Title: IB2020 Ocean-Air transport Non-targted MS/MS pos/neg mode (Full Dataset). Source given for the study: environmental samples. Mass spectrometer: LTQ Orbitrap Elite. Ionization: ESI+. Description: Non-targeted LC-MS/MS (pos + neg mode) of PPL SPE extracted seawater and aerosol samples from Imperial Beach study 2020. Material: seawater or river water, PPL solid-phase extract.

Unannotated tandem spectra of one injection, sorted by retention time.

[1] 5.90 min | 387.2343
mz:111.0779 ab:1
mz:175.0962 ab:1
mz:267.1371 ab:1
mz:281.1517 ab:1
mz:284.2570 ab:14
mz:295.1316 ab:1
mz:295.1680 ab:1
mz:299.1601 ab:1
mz:309.1471 ab:1
mz:323.1633 ab:1
mz:323.2008 ab:1
mz:327.1575 ab:1
mz:327.1956 ab:1
mz:341.1372 ab:1
mz:341.1733 ab:2
mz:341.2105 ab:1
mz:343.1506 ab:1
mz:351.1580 ab:1
mz:369.1320 ab:1
mz:369.1668 ab:2
mz:369.2062 ab:1
mz:387.2347 ab:100

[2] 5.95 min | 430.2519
mz:252.1582 ab:1
mz:290.1319 ab:1
mz:310.2368 ab:1
mz:392.2779 ab:5
mz:393.2810 ab:1
mz:430.2519 ab:100

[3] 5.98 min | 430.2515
mz:252.1578 ab:1
mz:290.1317 ab:1
mz:392.2778 ab:5
mz:393.2809 ab:3
mz:394.2830 ab:1
mz:430.2514 ab:100

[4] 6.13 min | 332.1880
mz:85.0633 ab:3
mz:102.0895 ab:2
mz:157.1012 ab:2
mz:167.0885 ab:8
mz:169.1035 ab:19
mz:184.1142 ab:16
mz:185.0987 ab:3
mz:186.1302 ab:10
mz:198.1479 ab:35
mz:202.1248 ab:46
mz:213.0934 ab:7
mz:230.1197 ab:8
mz:246.1477 ab:13
mz:248.1301 ab:100
mz:268.1723 ab:2
mz:270.1885 ab:4
mz:272.1306 ab:3
mz:272.1694 ab:3
mz:286.1473 ab:6
mz:286.1826 ab:5
mz:296.1660 ab:16
mz:300.0849 ab:2
mz:300.1590 ab:3
mz:314.1035 ab:3
mz:314.1414 ab:9
mz:314.1753 ab:11
mz:314.2114 ab:12
mz:332.1894 ab:53

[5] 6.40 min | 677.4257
mz:121.0637 ab:3
mz:122.0947 ab:2
mz:151.0726 ab:2
mz:156.1010 ab:100
mz:157.1045 ab:47
mz:158.1061 ab:11
mz:175.0747 ab:2
mz:181.0846 ab:3
mz:215.1070 ab:2
mz:244.1530 ab:3
mz:287.0984 ab:2
mz:308.1060 ab:2
mz:312.7565 ab:2
mz:319.2631 ab:2
mz:324.1060 ab:4
mz:328.8400 ab:2
mz:347.1577 ab:2
mz:417.5140 ab:2
mz:421.9410 ab:2
mz:477.3530 ab:2
mz:518.9367 ab:2
mz:560.4422 ab:2
mz:597.4048 ab:4
mz:615.4160 ab:4
mz:641.3911 ab:3
mz:659.4206 ab:6

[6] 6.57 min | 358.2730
mz:284.1316 ab:1
mz:298.1475 ab:1
mz:298.1814 ab:1
mz:312.1626 ab:1
mz:312.1977 ab:1
mz:326.1462 ab:1
mz:340.1526 ab:1
mz:340.1920 ab:2
mz:358.2719 ab:100

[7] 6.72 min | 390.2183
mz:110.0593 ab:1
mz:118.0490 ab:1
mz:192.0676 ab:1
mz:210.0785 ab:1
mz:245.9519 ab:1
mz:308.2203 ab:1
mz:326.2306 ab:13
mz:354.2409 ab:2
mz:372.1807 ab:1
mz:372.2174 ab:2
mz:372.8546 ab:1
mz:390.2170 ab:100

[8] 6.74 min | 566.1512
mz:62.0181 ab:6
mz:92.1122 ab:6
mz:142.0854 ab:42
mz:208.0196 ab:6
mz:217.8607 ab:6
mz:223.0388 ab:7
mz:238.9391 ab:6
mz:242.8398 ab:6
mz:245.9817 ab:6
mz:254.7597 ab:7
mz:321.8462 ab:6
mz:334.2389 ab:10
mz:381.0710 ab:7
mz:394.3186 ab:6
mz:444.1331 ab:10
mz:462.1495 ab:23
mz:524.5801 ab:6
mz:530.1235 ab:13
mz:548.1373 ab:25
mz:566.1501 ab:100

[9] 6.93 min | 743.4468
mz:185.1299 ab:3
mz:205.1200 ab:2
mz:405.2741 ab:6
mz:595.3676 ab:3
mz:689.4095 ab:2
mz:707.4296 ab:11
mz:725.4330 ab:29
mz:743.4443 ab:100

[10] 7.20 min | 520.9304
mz:68.9964 ab:3
mz:87.0069 ab:4
mz:101.0588 ab:2
mz:127.0380 ab:100
mz:128.0413 ab:3
mz:129.0428 ab:2
mz:143.0693 ab:2
mz:145.0485 ab:94
mz:146.0518 ab:3
mz:147.0529 ab:3
mz:163.0146 ab:5
mz:165.0116 ab:5
mz:189.0569 ab:2
mz:207.0673 ab:15
mz:209.0617 ab:2
mz:234.8857 ab:1
mz:249.0774 ab:3
mz:447.2900 ab:1
mz:448.2932 ab:7
mz:449.2952 ab:2

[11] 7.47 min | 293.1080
mz:91.0533 ab:2
mz:121.0998 ab:2
mz:151.1104 ab:2
mz:163.1103 ab:2
mz:173.0943 ab:2
mz:187.1099 ab:3
mz:191.1048 ab:2
mz:201.1259 ab:2
mz:205.1196 ab:2
mz:219.1368 ab:2
mz:229.1568 ab:2
mz:233.0709 ab:2
mz:233.1138 ab:3
mz:233.1515 ab:3
mz:240.2139 ab:2
mz:247.1464 ab:2
mz:247.1667 ab:4
mz:251.1044 ab:3
mz:251.1409 ab:2
mz:257.1138 ab:4
mz:257.1512 ab:2
mz:261.1464 ab:4
mz:265.1194 ab:3
mz:273.0303 ab:2
mz:275.1400 ab:2
mz:275.1599 ab:4
mz:275.2011 ab:3
mz:293.1095 ab:100

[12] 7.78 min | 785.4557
mz:98.0954 ab:2
mz:131.0838 ab:1
mz:184.0711 ab:2
mz:186.1113 ab:2
mz:200.2338 ab:2
mz:224.8153 ab:1
mz:248.1989 ab:2
mz:336.1101 ab:1
mz:520.8714 ab:1
mz:541.2095 ab:1
mz:578.3494 ab:2
mz:671.3929 ab:4
mz:672.3922 ab:3
mz:689.4119 ab:11
mz:690.4208 ab:5
mz:707.4215 ab:25
mz:708.4253 ab:12
mz:725.4321 ab:74
mz:726.4354 ab:37
mz:749.4116 ab:2
mz:767.4384 ab:12
mz:768.4431 ab:7
mz:785.4546 ab:100

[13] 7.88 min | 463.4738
mz:83.0298 ab:37
mz:91.9972 ab:36
mz:107.0661 ab:36
mz:123.8735 ab:34
mz:124.9000 ab:34
mz:163.8603 ab:33
mz:214.2457 ab:100
mz:224.1077 ab:33
mz:240.9596 ab:38
mz:247.8345 ab:32
mz:355.9716 ab:36
mz:388.8466 ab:33
mz:425.4283 ab:32
mz:445.2146 ab:58

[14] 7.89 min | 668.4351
mz:80.8864 ab:2
mz:92.0050 ab:1
mz:121.1320 ab:1
mz:155.1063 ab:2
mz:156.1018 ab:2
mz:187.2346 ab:2
mz:214.2526 ab:7
mz:227.1427 ab:2
mz:307.9452 ab:2
mz:312.2159 ab:2
mz:330.8448 ab:1
mz:444.3489 ab:3
mz:500.3698 ab:5
mz:518.3800 ab:17
mz:536.3905 ab:51
mz:572.3184 ab:2
mz:650.4127 ab:3
mz:668.4334 ab:100

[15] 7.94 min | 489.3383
mz:109.1000 ab:2
mz:125.0953 ab:2
mz:133.1004 ab:2
mz:135.1162 ab:2
mz:137.0956 ab:2
mz:139.0758 ab:2
mz:147.0803 ab:2
mz:147.1157 ab:2
mz:149.0947 ab:2
mz:151.0748 ab:2
mz:165.0905 ab:2
mz:167.1053 ab:2
mz:173.1318 ab:2
mz:191.1060 ab:2
mz:225.1255 ab:2
mz:227.1434 ab:2
mz:229.1206 ab:2
mz:361.1959 ab:2
mz:361.3103 ab:2
mz:489.3364 ab:100

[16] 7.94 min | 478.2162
mz:112.1112 ab:100
mz:238.2151 ab:10
mz:332.2928 ab:5
mz:350.3033 ab:50
mz:351.3057 ab:1
mz:478.2140 ab:14

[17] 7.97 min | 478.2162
mz:112.1112 ab:100
mz:238.2150 ab:7
mz:332.2924 ab:4
mz:350.3030 ab:51
mz:478.2136 ab:13

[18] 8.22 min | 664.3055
mz:59.9952 ab:11
mz:63.9152 ab:10
mz:69.8891 ab:9
mz:76.0404 ab:10
mz:92.0333 ab:10
mz:156.1011 ab:100
mz:203.0618 ab:10
mz:279.0887 ab:9
mz:291.0261 ab:10
mz:384.6545 ab:12
mz:479.7052 ab:9
mz:489.6687 ab:17
mz:518.3797 ab:33
mz:584.5788 ab:10
mz:623.3099 ab:10

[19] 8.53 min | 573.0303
mz:95.0846 ab:2
mz:98.9832 ab:4
mz:124.9990 ab:86
mz:133.1004 ab:1
mz:135.1159 ab:1
mz:139.0745 ab:1
mz:143.0101 ab:3
mz:147.1152 ab:1
mz:149.1320 ab:1
mz:169.0250 ab:100
mz:199.1104 ab:1
mz:201.0061 ab:4
mz:203.0037 ab:3
mz:245.0323 ab:13
mz:247.0294 ab:5
mz:248.9913 ab:1
mz:267.0013 ab:30
mz:343.0085 ab:15
mz:345.0078 ab:4
mz:393.2745 ab:1
mz:398.9314 ab:1
mz:419.0134 ab:2
mz:421.0123 ab:3
mz:431.2201 ab:1
mz:439.0340 ab:1
mz:445.2505 ab:2
mz:457.0436 ab:2

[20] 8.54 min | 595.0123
mz:127.1170 ab:6
mz:191.0079 ab:14
mz:209.0174 ab:15
mz:224.2008 ab:10
mz:245.0333 ab:6
mz:267.0161 ab:12
mz:270.9728 ab:28
mz:272.9803 ab:6
mz:285.0247 ab:84
mz:287.0240 ab:20
mz:288.9827 ab:16
mz:328.2514 ab:6
mz:346.9823 ab:29
mz:348.9787 ab:10
mz:361.0324 ab:81
mz:363.0296 ab:75
mz:364.9902 ab:74
mz:366.9877 ab:22
mz:405.0220 ab:12
mz:407.0185 ab:8
mz:440.9968 ab:75
mz:442.9948 ab:100
mz:471.1820 ab:5
mz:481.0284 ab:11
mz:517.0060 ab:48
mz:519.0026 ab:99
mz:523.4011 ab:6
mz:595.0128 ab:29

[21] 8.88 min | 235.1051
mz:111.0528 ab:22
mz:151.0381 ab:55
mz:152.0414 ab:3
mz:235.1048 ab:100

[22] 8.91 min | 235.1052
mz:111.0527 ab:17
mz:151.0380 ab:46
mz:152.0412 ab:1
mz:235.1046 ab:100

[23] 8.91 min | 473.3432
mz:95.0848 ab:1
mz:107.0848 ab:1
mz:109.1004 ab:1
mz:135.1157 ab:1
mz:137.1311 ab:1
mz:149.1309 ab:1
mz:155.0095 ab:1
mz:229.1582 ab:1
mz:345.2022 ab:1
mz:455.3122 ab:1
mz:473.3460 ab:100

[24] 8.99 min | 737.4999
mz:104.1059 ab:1
mz:737.4971 ab:100

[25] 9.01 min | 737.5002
mz:737.4977 ab:100

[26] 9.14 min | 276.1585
mz:150.0581 ab:2
mz:276.1581 ab:100

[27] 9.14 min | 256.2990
mz:256.0263 ab:1
mz:256.2986 ab:100

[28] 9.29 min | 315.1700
mz:114.9606 ab:2
mz:115.9670 ab:2
mz:116.9732 ab:2
mz:153.1015 ab:2
mz:154.1078 ab:38
mz:155.1115 ab:2
mz:170.0848 ab:71
mz:171.0884 ab:5
mz:181.0858 ab:2
mz:186.1640 ab:3
mz:251.0575 ab:1
mz:283.1137 ab:2
mz:315.1695 ab:100

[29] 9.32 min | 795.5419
mz:104.1061 ab:1
mz:184.0719 ab:1
mz:795.5392 ab:100

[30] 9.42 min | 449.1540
mz:95.0845 ab:2
mz:109.1003 ab:3
mz:121.1002 ab:2
mz:133.1002 ab:2
mz:145.1003 ab:2
mz:149.0954 ab:2
mz:149.1318 ab:2
mz:155.0098 ab:2
mz:159.1164 ab:2
mz:161.1318 ab:1
mz:163.1107 ab:1
mz:171.1154 ab:1
mz:173.1315 ab:2
mz:181.0854 ab:1
mz:191.1417 ab:2
mz:243.0461 ab:2
mz:257.0616 ab:2
mz:271.0764 ab:2
mz:365.0855 ab:2
mz:383.0947 ab:4
mz:385.1102 ab:3
mz:403.1210 ab:30
mz:408.1257 ab:10
mz:421.1316 ab:43
mz:426.1369 ab:100
mz:431.2564 ab:1
mz:444.1477 ab:35
mz:449.1544 ab:12

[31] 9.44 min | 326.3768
mz:104.0699 ab:1
mz:326.3765 ab:100

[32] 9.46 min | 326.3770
mz:104.0699 ab:1
mz:326.3765 ab:100

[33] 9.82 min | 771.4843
mz:771.4811 ab:100

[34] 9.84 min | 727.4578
mz:727.4550 ab:100

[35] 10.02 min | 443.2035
mz:142.9376 ab:4
mz:323.2547 ab:1
mz:363.2458 ab:1
mz:443.2030 ab:100

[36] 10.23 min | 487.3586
mz:367.2798 ab:1
mz:487.3587 ab:100

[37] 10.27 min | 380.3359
mz:79.0105 ab:36
mz:176.1025 ab:34
mz:210.1335 ab:37
mz:281.9218 ab:42
mz:362.2098 ab:50
mz:362.2483 ab:40
mz:380.3308 ab:100

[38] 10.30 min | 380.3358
mz:63.0590 ab:22
mz:71.0404 ab:21
mz:80.0615 ab:20
mz:84.0105 ab:22
mz:89.0591 ab:27
mz:121.1003 ab:25
mz:143.1185 ab:25
mz:163.1482 ab:22
mz:184.0525 ab:28
mz:254.1980 ab:22
mz:255.2584 ab:23
mz:362.2512 ab:47
mz:380.3316 ab:100

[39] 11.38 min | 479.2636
mz:191.0355 ab:4
mz:217.0515 ab:1
mz:219.0666 ab:1
mz:246.0898 ab:1
mz:260.1058 ab:5
mz:261.1133 ab:5
mz:274.1212 ab:11
mz:275.1288 ab:5
mz:286.9869 ab:1
mz:288.1367 ab:3
mz:297.0074 ab:1
mz:311.0235 ab:1
mz:315.1602 ab:1
mz:316.1678 ab:4
mz:325.0376 ab:1
mz:339.0549 ab:1
mz:341.0695 ab:1
mz:353.0672 ab:1
mz:355.0855 ab:2
mz:376.2118 ab:1
mz:395.1155 ab:2
mz:399.3057 ab:100
mz:438.1579 ab:2
mz:451.1624 ab:8
mz:456.1681 ab:12
mz:474.1788 ab:17

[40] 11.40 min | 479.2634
mz:89.0590 ab:1
mz:191.0354 ab:4
mz:217.0508 ab:1
mz:219.0667 ab:1
mz:233.0829 ab:1
mz:246.0898 ab:2
mz:260.1055 ab:6
mz:261.1132 ab:6
mz:273.1149 ab:2
mz:274.1213 ab:12
mz:275.1290 ab:5
mz:286.9878 ab:1
mz:288.1364 ab:3
mz:297.0063 ab:1
mz:311.0233 ab:1
mz:315.1623 ab:1
mz:316.1679 ab:4
mz:339.0535 ab:1
mz:341.0691 ab:1
mz:353.0692 ab:1
mz:355.0846 ab:2
mz:376.2112 ab:1
mz:395.1151 ab:2
mz:399.3057 ab:100
mz:438.1570 ab:1
mz:451.1631 ab:9
mz:456.1685 ab:12
mz:474.1791 ab:18

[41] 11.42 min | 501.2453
mz:142.9378 ab:1
mz:381.2958 ab:3
mz:382.3010 ab:1
mz:421.2890 ab:1
mz:501.2444 ab:100

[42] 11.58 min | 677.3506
mz:260.2361 ab:31
mz:341.2636 ab:18
mz:385.2895 ab:37
mz:557.3974 ab:100
mz:558.3954 ab:34
mz:671.5593 ab:19

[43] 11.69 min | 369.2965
mz:368.4232 ab:10
mz:369.2954 ab:100
mz:369.4245 ab:4

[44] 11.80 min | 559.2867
mz:439.3367 ab:3
mz:440.3411 ab:1
mz:479.3298 ab:1
mz:559.2852 ab:100

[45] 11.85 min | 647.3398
mz:527.3888 ab:3
mz:528.3920 ab:1
mz:647.3375 ab:100

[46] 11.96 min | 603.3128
mz:483.3625 ab:3
mz:484.3651 ab:1
mz:523.3559 ab:1
mz:603.3111 ab:100

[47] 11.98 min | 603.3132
mz:483.3624 ab:3
mz:484.3656 ab:1
mz:523.3527 ab:1
mz:603.3115 ab:100

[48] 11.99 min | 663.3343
mz:73.0840 ab:1
mz:78.9592 ab:1
mz:111.0091 ab:1
mz:119.0498 ab:1
mz:124.8541 ab:1
mz:168.0654 ab:1
mz:184.8582 ab:1
mz:243.0049 ab:1
mz:338.8769 ab:1
mz:366.7212 ab:1
mz:373.7376 ab:1
mz:439.1969 ab:1
mz:482.5001 ab:1
mz:495.2638 ab:5
mz:543.3796 ab:4
mz:551.3185 ab:2
mz:624.6797 ab:1
mz:657.7489 ab:1
mz:663.3248 ab:100

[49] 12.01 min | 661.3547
mz:128.0311 ab:3
mz:311.2571 ab:1
mz:334.2330 ab:2
mz:355.2787 ab:3
mz:385.2895 ab:1
mz:403.2547 ab:1
mz:413.3188 ab:1
mz:421.2646 ab:12
mz:422.2697 ab:1
mz:489.3504 ab:1
mz:528.4354 ab:1
mz:541.4036 ab:3
mz:542.4055 ab:1
mz:556.4281 ab:1
mz:574.4407 ab:8
mz:575.4396 ab:1
mz:643.4583 ab:2
mz:661.3455 ab:100

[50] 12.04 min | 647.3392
mz:439.3868 ab:1
mz:527.3878 ab:3
mz:647.3372 ab:100

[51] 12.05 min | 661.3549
mz:94.9069 ab:1
mz:120.9677 ab:1
mz:203.8663 ab:1
mz:205.8406 ab:1
mz:235.0332 ab:1
mz:311.2530 ab:1
mz:353.4274 ab:1
mz:355.2801 ab:6
mz:369.0736 ab:1
mz:385.2906 ab:2
mz:391.2189 ab:1
mz:413.3211 ab:2
mz:421.2642 ab:3
mz:426.1421 ab:1
mz:480.5743 ab:1
mz:489.3451 ab:2
mz:541.4005 ab:3
mz:571.9872 ab:1
mz:580.5359 ab:1
mz:626.8195 ab:1
mz:661.3461 ab:100
